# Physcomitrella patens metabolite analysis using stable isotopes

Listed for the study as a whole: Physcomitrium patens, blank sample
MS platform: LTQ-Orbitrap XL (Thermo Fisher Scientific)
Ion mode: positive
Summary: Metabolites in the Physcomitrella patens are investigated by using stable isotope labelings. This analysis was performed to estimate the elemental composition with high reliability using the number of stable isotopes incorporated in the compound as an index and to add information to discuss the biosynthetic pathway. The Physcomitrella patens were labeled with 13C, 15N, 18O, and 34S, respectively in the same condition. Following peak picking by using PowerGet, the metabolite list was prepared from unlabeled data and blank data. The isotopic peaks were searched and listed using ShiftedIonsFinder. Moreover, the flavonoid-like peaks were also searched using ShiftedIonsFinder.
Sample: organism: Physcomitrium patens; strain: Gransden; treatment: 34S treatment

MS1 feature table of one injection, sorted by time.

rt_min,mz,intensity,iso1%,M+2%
28.51,247.045,1.6e5,10,-
28.51,849.396,1.6e5,37,-
28.77,223.063,9.6e5,-,-
28.81,195.087,4.4e5,-,-
28.97,539.248,8.1e5,28,4
29.37,171.149,5.9e5,9,-
29.41,223.063,1.0e6,-,-
29.53,325.248,1.8e5,19,-
29.53,370.306,1.7e5,-,-
29.56,224.063,1.5e5,-,-
29.64,539.248,4.0e5,31,-
29.92,271.242,1.7e5,23,-
30.08,264.232,3.6e5,19,-
30.08,571.086,2.6e5,34,6
30.12,154.118,2.3e5,-,-
30.12,262.172,1.8e5,-,-
30.61,571.086,2.8e5,33,7
30.65,154.118,2.3e5,5,-
30.69,262.172,2.0e5,7,-
30.73,154.118,2.5e5,4,-
31.26,154.118,2.1e5,4,-
31.26,262.172,1.6e5,5,-
31.54,244.190,1.8e5,14,-
32.40,195.087,3.3e5,-,-
32.69,195.087,3.4e5,-,-
33.75,297.082,2.0e5,-,-
34.08,195.088,2.7e5,-,-
34.69,214.253,1.9e5,15,-
34.81,182.985,1.5e5,-,-
34.90,154.119,1.6e5,-,-
35.03,154.119,1.8e5,5,-
35.20,228.269,2.1e5,15,-
35.20,154.119,1.7e5,-,-
35.41,154.119,1.7e5,-,-
35.49,195.088,1.9e5,-,-
35.53,228.196,2.9e5,13,-
35.53,273.254,2.6e5,16,-
35.57,432.238,4.3e5,26,3
35.61,199.181,5.8e5,13,-
36.11,195.088,1.8e5,-,-
36.36,154.119,1.7e5,-,-
36.75,154.119,1.7e5,-,-
37.04,432.238,1.4e7,26,4
37.04,387.180,2.6e6,24,2
37.04,404.207,2.4e6,24,2
37.04,460.270,5.0e5,27,3
37.04,790.380,2.2e5,53,12
37.22,294.264,2.8e6,16,1
37.22,249.206,7.1e5,13,1
37.53,219.187,2.9e5,12,-
37.99,432.238,8.7e5,26,3
37.99,387.180,1.8e5,24,-
38.07,225.196,1.2e6,14,1
38.07,449.385,2.8e5,28,-
38.36,195.088,1.5e5,-,-
38.40,154.119,1.5e5,-,-
38.53,489.357,2.1e5,24,5
38.74,599.410,7.5e5,45,11
38.78,432.238,2.5e5,25,3
39.85,533.383,2.2e5,26,5
41.09,271.242,2.7e5,22,2
41.51,599.409,1.9e6,45,10
41.59,431.385,2.6e5,28,-
42.09,496.340,2.6e5,27,3
42.31,358.368,1.9e5,24,-
42.35,599.410,2.3e5,42,9
42.52,440.410,2.9e5,28,-
43.07,583.414,2.1e6,42,9
43.27,678.471,1.8e5,36,-
43.62,928.600,1.5e5,60,-
43.71,956.631,1.6e5,-,-
43.88,870.609,2.5e5,60,15
44.26,200.201,4.3e5,13,-
44.91,468.441,4.1e5,29,5
44.95,986.678,6.6e5,62,19
44.95,617.514,5.6e5,43,-
44.95,779.567,3.0e5,50,-
44.99,941.620,1.7e5,56,16
45.11,958.647,9.0e5,55,-
45.16,594.377,2.1e5,29,4
45.76,932.631,3.6e5,55,-
45.80,568.457,2.0e5,34,-
46.00,532.355,2.0e6,34,6
46.00,582.208,3.4e5,-,-
46.03,618.428,1.9e5,38,9
46.11,591.499,2.2e5,40,-
46.19,424.363,2.5e5,23,-
46.31,960.663,2.3e5,60,19
46.39,380.337,2.4e5,23,-
46.84,392.301,2.3e5,21,-
47.05,851.635,4.1e5,-,-
47.05,852.638,4.0e5,-,-
47.05,850.632,3.9e5,-,-
47.05,853.642,3.7e5,81,63
47.09,849.628,3.3e5,-,-
47.30,825.610,2.4e5,-,-
47.30,848.625,1.9e5,-,-
47.65,822.600,3.0e5,-,-
47.65,824.607,2.8e5,-,-
47.65,823.604,2.8e5,-,-
47.65,826.614,1.9e5,79,-
47.72,688.463,2.3e5,38,9
47.80,613.483,1.9e5,39,-
47.96,338.342,2.8e6,23,-
47.96,820.594,4.4e5,-,-
47.96,821.597,3.9e5,-,-
47.96,792.562,2.7e5,55,-
48.11,826.516,1.6e5,42,12
48.61,568.427,1.2e6,43,9
48.68,551.425,1.8e6,42,9
48.88,752.494,1.9e5,48,10
48.96,1004.631,1.9e5,65,34
48.96,1032.662,1.7e5,61,35
49.08,762.492,1.7e5,38,38
49.16,284.295,4.0e5,20,1
49.16,688.463,2.5e5,39,8
49.33,657.227,2.1e5,7,19
49.33,960.662,1.5e5,55,18
49.62,228.232,2.7e5,13,-
49.91,804.554,1.5e5,50,14
50.12,984.662,3.2e5,61,26
50.12,1012.693,3.0e5,60,19
50.40,534.285,1.7e6,35,7
50.49,778.510,8.9e5,46,12
50.49,750.479,3.9e5,43,11
50.49,650.439,3.7e5,35,7
50.49,715.442,2.2e5,43,11
50.70,818.578,6.7e5,52,14
50.74,1008.662,8.6e5,61,36
50.74,628.195,1.5e5,-,-
50.78,980.631,1.1e6,57,34
50.83,639.499,4.0e5,43,12
50.87,754.510,4.8e5,47,12
50.87,726.479,1.6e5,46,-
50.87,801.552,1.6e5,51,18
51.00,792.562,2.2e6,49,24
51.00,585.452,4.6e5,39,10
51.04,764.531,1.4e6,47,22
51.21,754.510,2.6e5,46,-
51.47,656.226,4.2e5,-,-
51.47,730.245,3.5e5,-,-
51.47,805.265,2.2e5,-,-
51.65,930.615,9.8e5,57,34
51.69,958.646,1.2e6,56,34
51.69,617.420,1.8e5,36,-
51.73,961.655,1.6e5,37,11
51.82,280.264,2.5e5,17,-
51.95,846.609,1.0e6,54,18
52.00,698.499,1.9e5,47,10
52.09,824.625,5.0e5,57,15
52.13,731.246,2.0e5,59,25
52.38,472.436,2.5e5,32,5
52.38,751.536,1.8e5,-,-
52.46,589.483,7.4e5,38,8
52.50,768.562,1.5e6,47,-
52.50,450.322,2.9e5,29,3
52.58,796.593,5.4e6,51,13
52.96,984.662,6.9e5,64,33
52.96,956.631,4.7e5,56,33
52.96,850.640,2.9e5,55,13
53.00,804.264,3.6e5,-,-
53.00,879.284,2.8e5,69,33
53.27,436.342,2.2e5,29,-
53.27,1028.320,2.1e5,-,-
53.27,391.285,1.7e5,26,-
53.37,450.322,1.7e5,29,-
53.41,952.302,3.7e5,85,63
53.41,1026.321,3.1e5,-,-
53.41,518.376,2.5e5,33,5
53.41,1100.340,2.1e5,94,-
53.46,878.283,3.6e5,-,-
53.55,829.642,2.6e5,77,-
53.59,825.629,1.8e5,-,-
53.64,827.635,2.9e5,-,-
53.69,828.639,2.9e5,-,-
53.69,826.632,2.5e5,-,-
53.69,607.292,2.3e5,39,60
53.83,1034.678,5.6e5,65,36
53.83,1006.647,5.0e5,60,32
54.04,822.610,7.3e5,52,12
54.04,794.579,4.1e5,47,8
54.19,768.563,3.1e5,46,19
54.23,1027.322,2.7e5,-,-
54.31,617.421,4.1e5,43,9
54.35,1102.339,1.7e5,-,-
54.43,599.410,4.6e6,51,11
54.43,615.405,3.3e5,42,-
54.51,583.416,3.7e5,36,96
54.51,587.424,2.4e5,36,37
54.51,849.550,1.7e5,56,16
54.70,872.626,3.1e6,57,18
54.70,844.595,1.6e6,55,-
54.70,665.515,3.4e5,45,9
54.70,256.264,1.7e5,18,-
54.74,282.222,5.1e5,21,2
54.87,846.601,2.5e5,23,6
55.21,794.577,1.7e6,52,24
55.21,766.546,1.0e6,46,22
55.28,587.467,1.9e5,39,9
55.36,282.279,1.0e6,20,2
55.45,982.646,5.7e5,56,34
55.45,1010.677,4.8e5,59,36
55.45,641.514,1.7e5,43,13
56.00,708.511,1.7e6,50,12
56.00,934.646,1.4e6,56,-
56.00,962.677,1.1e6,58,18
56.00,593.514,1.6e5,39,7
56.25,936.652,2.5e5,-,-
56.33,939.601,4.1e5,53,16
56.54,988.693,2.2e5,49,18
56.59,960.661,4.4e5,56,-
56.71,772.593,8.4e5,49,-
56.71,777.548,2.9e5,44,-
56.80,490.817,6.7e5,-,-
56.80,467.801,4.2e5,-,-
56.80,508.828,3.9e5,-,-
56.80,406.247,2.1e5,-,-
56.83,184.003,3.2e5,-,-
56.83,764.522,3.0e5,37,9
56.83,789.525,2.5e5,-,-
56.83,791.532,2.4e5,-,-
56.83,593.514,2.3e5,43,-
56.83,790.529,2.3e5,-,-
56.83,792.536,2.2e5,-,-
56.83,793.539,2.0e5,72,52
56.83,499.281,1.8e5,55,-
56.83,755.567,1.7e5,52,-
56.83,213.983,1.7e5,-,-
56.83,788.522,1.6e5,-,-
56.83,203.971,1.6e5,-,-
56.83,748.476,1.5e5,42,-
56.87,174.953,3.0e5,-,-
